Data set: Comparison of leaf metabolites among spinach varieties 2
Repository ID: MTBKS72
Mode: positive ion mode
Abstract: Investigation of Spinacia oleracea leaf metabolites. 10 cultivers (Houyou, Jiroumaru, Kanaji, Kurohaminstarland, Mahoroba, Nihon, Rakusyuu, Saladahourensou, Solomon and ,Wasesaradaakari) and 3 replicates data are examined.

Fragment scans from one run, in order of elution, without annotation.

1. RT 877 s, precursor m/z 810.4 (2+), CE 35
m/z,intensidade
308.3,4
666.1,14
679.8,28
680.5,27
722.6,13
727.6,5
736.6,100
737.4,11
787.9,10
788.6,11
793.4,10
801.8,5
994.4,4
1065.5,8
1066.5,5
1164.5,17
1165.6,8
1166.6,3
1221.5,7
1222.6,4

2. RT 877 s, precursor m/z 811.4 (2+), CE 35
m/z,intensidade
665.8,5
666.5,8
671.6,4
680.2,45
681.1,13
722.7,8
727.7,4
728.5,3
736.8,100
737.5,23
788.2,19
789.2,7
793.3,6
794.1,7
802.0,5
1065.5,6
1066.5,6
1164.6,10
1165.5,14
1166.6,4
1221.6,4
1222.6,7

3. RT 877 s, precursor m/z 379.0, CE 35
m/z,intensidade
310.0,36
311.0,100

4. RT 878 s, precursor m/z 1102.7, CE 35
m/z,intensidade
339.2,11
357.3,5
372.4,3
391.1,4
485.4,20
486.4,17
504.2,3
514.1,3
515.3,4
536.2,3
598.2,5
599.2,6
607.2,14
608.3,13
647.3,22
648.3,24
665.3,90
666.3,100
834.3,4
835.4,4
859.6,3
891.4,4
892.4,15
893.4,9
971.5,11
989.6,9
1043.7,9
1044.6,22
1074.5,4
1083.9,12
1084.7,48

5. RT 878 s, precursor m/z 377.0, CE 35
m/z,intensidade
308.0,30
309.0,100

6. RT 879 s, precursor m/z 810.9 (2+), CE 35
m/z,intensidade
308.2,3
665.8,8
666.5,8
671.5,3
680.1,46
681.0,6
722.4,6
723.2,6
727.6,4
736.6,100
737.5,10
788.1,18
789.0,3
793.2,9
794.0,5
801.6,5
994.5,3
1065.4,6
1066.5,4
1164.5,19
1165.6,11
1221.6,9
1222.6,4

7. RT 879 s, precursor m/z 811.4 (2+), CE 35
m/z,intensidade
665.9,7
666.5,7
679.9,27
680.6,26
722.7,12
723.5,3
736.6,100
737.5,16
788.2,19
793.2,6
794.1,5
802.1,6
994.4,3
1065.4,7
1066.4,4
1164.5,14
1165.5,11
1166.6,4
1221.5,6
1222.5,4

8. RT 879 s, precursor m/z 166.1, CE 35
m/z,intensidade
120.0,100
149.0,5

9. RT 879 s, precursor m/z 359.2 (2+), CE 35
m/z,intensidade
165.0,15
336.4,100
350.7,9
492.3,7
536.1,27
537.2,5

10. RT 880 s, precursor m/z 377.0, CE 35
m/z,intensidade
308.0,29
309.0,100

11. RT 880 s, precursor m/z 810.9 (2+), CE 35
m/z,intensidade
666.1,10
679.8,28
680.5,25
722.6,10
727.9,6
736.6,100
737.5,13
787.9,10
788.6,8
793.2,8
794.0,4
801.8,4
994.5,3
995.5,3
1065.4,9
1164.4,16
1165.5,7
1221.5,8
1222.6,4

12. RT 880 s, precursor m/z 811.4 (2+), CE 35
m/z,intensidade
666.3,11
667.1,4
680.2,50
681.1,15
722.8,11
728.1,6
736.7,100
737.5,28
788.5,19
793.6,10
801.8,3
995.6,3
1065.4,4
1066.5,7
1164.6,10
1165.5,15
1166.6,3
1221.5,3
1222.5,6

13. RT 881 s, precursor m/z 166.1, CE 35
m/z,intensidade
120.0,100
149.1,5

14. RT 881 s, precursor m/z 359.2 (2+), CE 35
m/z,intensidade
165.1,13
336.4,100
350.7,9
492.3,6
536.1,24
537.1,6

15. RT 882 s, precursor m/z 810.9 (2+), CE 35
m/z,intensidade
308.2,4
439.1,3
666.1,18
667.0,3
679.9,39
680.5,32
722.7,20
723.5,3
727.9,6
736.4,100
737.0,70
787.9,15
788.6,22
793.2,8
793.8,6
801.8,7
994.4,5
1065.6,14
1066.6,5
1164.5,28
1165.5,15
1221.6,10
1222.6,7

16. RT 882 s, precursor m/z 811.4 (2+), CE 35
m/z,intensidade
456.3,3
666.2,12
667.1,4
679.8,16
680.6,45
722.4,4
723.1,12
727.8,6
728.6,4
736.3,34
737.1,100
788.5,28
793.2,7
794.1,7
801.8,6
802.6,4
995.5,3
1065.5,6
1066.5,9
1164.5,15
1165.6,18
1166.6,5
1221.6,6
1222.6,8

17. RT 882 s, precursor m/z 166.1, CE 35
m/z,intensidade
120.0,100
149.1,4

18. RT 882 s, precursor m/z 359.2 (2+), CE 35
m/z,intensidade
165.0,13
336.3,100
350.7,10
492.3,5
536.1,24
537.1,5

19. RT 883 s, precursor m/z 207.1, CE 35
m/z,intensidade
89.1,22
133.2,45
145.1,34
151.1,100
189.1,5

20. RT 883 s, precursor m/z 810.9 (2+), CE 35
m/z,intensidade
665.8,7
666.6,7
680.1,47
681.0,5
722.6,12
728.1,5
736.6,100
737.4,11
788.1,13
789.0,4
792.9,3
793.6,5
801.8,5
994.4,3
1065.4,5
1066.5,4
1164.6,14
1165.6,9
1221.6,5
1222.6,4

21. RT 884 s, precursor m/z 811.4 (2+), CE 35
m/z,intensidade
666.2,11
680.2,39
681.0,13
722.8,10
723.5,4
728.2,7
736.3,18
737.0,100
738.0,4
788.3,14
789.0,7
793.6,8
801.9,5
995.5,5
1065.6,4
1066.6,6
1164.5,10
1165.6,15
1166.5,4
1221.7,4
1222.6,7

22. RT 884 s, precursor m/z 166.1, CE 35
m/z,intensidade
120.1,100
149.0,5

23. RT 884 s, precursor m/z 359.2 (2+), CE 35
m/z,intensidade
165.2,19
246.8,3
336.2,100
336.8,30
350.6,15
351.2,3
492.3,7
536.2,33
537.2,8

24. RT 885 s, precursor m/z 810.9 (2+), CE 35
m/z,intensidade
666.1,12
680.0,43
680.9,6
722.4,8
723.1,6
727.7,5
736.6,100
737.4,11
788.1,18
793.3,8
801.6,4
994.5,4
1065.5,7
1066.5,4
1164.6,17
1165.7,8
1221.5,7
1222.5,5

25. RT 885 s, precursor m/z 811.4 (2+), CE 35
m/z,intensidade
665.8,6
666.5,14
680.2,59
681.0,16
722.8,14
723.5,4
728.1,6
736.3,33
737.0,100
738.0,4
788.1,21
789.1,8
793.7,8
802.1,5
994.5,4
995.6,3
1065.5,5
1066.5,7
1164.6,11
1165.6,19
1166.6,5
1221.6,6
1222.6,7
1223.6,3

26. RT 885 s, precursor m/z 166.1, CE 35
m/z,intensidade
120.1,100
149.1,5

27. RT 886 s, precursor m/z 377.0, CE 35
m/z,intensidade
308.0,31
309.0,100

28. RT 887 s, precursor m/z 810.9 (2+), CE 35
m/z,intensidade
308.3,3
666.0,11
666.9,3
680.1,48
681.0,6
722.4,6
723.1,7
727.5,4
736.6,100
737.5,10
788.1,19
792.7,3
793.6,7
801.7,4
1065.5,7
1066.6,4
1164.6,14
1165.6,12
1166.6,3
1221.5,9
1222.5,5

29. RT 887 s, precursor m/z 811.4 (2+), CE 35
m/z,intensidade
665.8,5
666.6,9
680.2,41
681.0,9
722.6,10
727.8,4
736.7,100
737.6,22
788.2,15
789.2,7
793.7,7
801.9,7
994.5,5
1065.6,4
1066.6,5
1164.5,10
1165.6,13
1166.6,5
1221.5,4
1222.5,5

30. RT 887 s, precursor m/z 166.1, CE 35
m/z,intensidade
120.1,100
149.1,6

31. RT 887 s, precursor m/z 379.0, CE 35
m/z,intensidade
310.0,30
311.0,100

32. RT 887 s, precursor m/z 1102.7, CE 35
m/z,intensidade
339.1,8
340.2,3
485.3,25
486.3,16
487.2,8
536.4,4
607.5,10
608.4,8
632.6,3
633.4,4
647.3,26
648.3,31
665.2,76
666.3,100
713.1,3
746.3,5
860.1,4
874.3,4
891.5,3
892.4,9
893.3,9
971.4,5
989.6,7
1044.4,37
1074.6,5
1084.5,39

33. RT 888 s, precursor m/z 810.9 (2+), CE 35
m/z,intensidade
666.1,13
680.1,48
680.9,7
722.7,14
727.7,7
736.6,100
737.4,12
788.1,18
793.7,8
802.0,3
1065.4,7
1066.4,4
1164.5,16
1165.5,8
1221.6,7
1222.7,4

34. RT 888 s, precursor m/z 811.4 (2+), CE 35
m/z,intensidade
439.3,3
665.8,4
666.6,10
680.2,49
680.9,13
722.8,14
723.5,5
728.1,6
736.7,100
737.5,35
788.3,18
789.2,6
793.6,11
801.9,8
994.4,4
995.4,4
1065.6,7
1066.5,10
1164.6,9
1165.5,23
1166.5,4
1222.6,9
1223.5,3

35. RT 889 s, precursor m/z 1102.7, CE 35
m/z,intensidade
339.3,7
340.3,3
357.2,7
391.6,4
485.4,19
486.4,20
487.2,4
504.4,3
505.4,5
599.2,5
607.3,7
608.3,10
620.5,4
633.2,4
647.3,24
648.3,27
665.2,67
666.3,100
834.9,6
892.5,11
893.4,5
971.6,7
989.5,7
1043.9,12
1044.5,21
1074.5,7
1084.1,19
1084.7,31

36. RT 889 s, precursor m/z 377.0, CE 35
m/z,intensidade
308.1,41
309.0,100

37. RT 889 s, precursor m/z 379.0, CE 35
m/z,intensidade
310.0,29
311.0,100

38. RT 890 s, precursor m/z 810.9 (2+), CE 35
m/z,intensidade
308.2,3
666.2,13
680.1,50
722.6,10
727.7,5
736.6,100
737.5,10
788.1,24
788.9,3
793.3,9
801.7,5
994.5,4
1065.5,8
1066.4,4
1164.5,16
1165.5,10
1221.5,8
1222.7,5

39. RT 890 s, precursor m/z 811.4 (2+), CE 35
m/z,intensidade
308.2,3
666.2,12
679.9,25
680.5,33
722.4,6
723.1,9
728.0,6
736.7,100
737.5,23
787.9,6
788.6,15
793.6,9
801.7,4
802.4,3
994.4,4
1065.5,6
1066.5,3
1164.6,14
1165.6,12
1166.6,4
1221.6,7
1222.6,6

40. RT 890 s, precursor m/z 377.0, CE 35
m/z,intensidade
308.0,32
309.0,100
